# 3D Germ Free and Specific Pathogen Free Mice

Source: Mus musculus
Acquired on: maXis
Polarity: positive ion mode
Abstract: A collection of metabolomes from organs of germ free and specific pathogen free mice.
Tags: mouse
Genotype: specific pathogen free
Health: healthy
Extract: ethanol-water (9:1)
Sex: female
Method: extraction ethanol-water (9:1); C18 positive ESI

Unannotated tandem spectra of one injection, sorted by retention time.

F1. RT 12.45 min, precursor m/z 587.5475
587.549 100
216.921 29
162.995 26
227.211 17
226.952 16
242.895 13
80.964 13
351.876 12
244.838 12
315.191 12
318.992 12
544.357 12
342.965 12
510.330 12

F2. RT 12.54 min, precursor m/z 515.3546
515.354 100
254.989 24
488.222 14
283.262 14
312.048 13
400.795 13
353.796 13
173.022 12
176.013 12
284.270 12
513.732 12
256.262 11
107.969 11
158.962 11

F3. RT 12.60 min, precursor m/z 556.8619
226.950 100
216.919 78
252.961 73
218.946 46
553.857 46
90.976 44
203.073 43
433.268 43
554.339 43
553.349 42
221.134 41
339.188 40
529.801 40
113.154 39

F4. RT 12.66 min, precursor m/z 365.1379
90.977 100
255.135 28
160.035 25
199.001 25
281.145 24
185.175 21
291.226 21
131.985 20
183.184 19
271.159 19
269.182 17
184.902 15
363.255 15
324.341 14

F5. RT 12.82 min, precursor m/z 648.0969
648.096 100
216.925 49
186.119 36
244.168 30
87.042 28
117.090 28
533.324 28
203.127 25
267.175 22
235.162 20
206.137 20
372.170 19
207.982 19
226.949 18

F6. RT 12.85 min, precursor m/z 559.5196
559.517 100
226.948 60
218.928 29
515.348 24
158.963 22
226.975 18
243.897 16
286.994 16
90.978 16
242.992 16
557.262 15
507.833 15
216.922 14
493.604 14

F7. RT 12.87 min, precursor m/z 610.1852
355.072 100
285.009 57
239.098 49
281.050 44
299.060 42
356.071 42
418.997 35
167.058 31
240.097 28
373.079 27
415.033 21
357.070 21
300.066 20
221.083 19

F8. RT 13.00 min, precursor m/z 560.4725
508.507 100
557.427 100
513.377 95
558.451 95
307.162 94
231.965 90
160.035 85
558.230 85
558.353 85
557.353 81
401.218 79
394.268 78
425.492 78
546.565 78

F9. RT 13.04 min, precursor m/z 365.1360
221.078 100
183.185 87
301.361 87
293.122 69
123.064 40

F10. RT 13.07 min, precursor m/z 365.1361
349.326 100
196.961 85
90.983 63
363.219 58
365.139 48
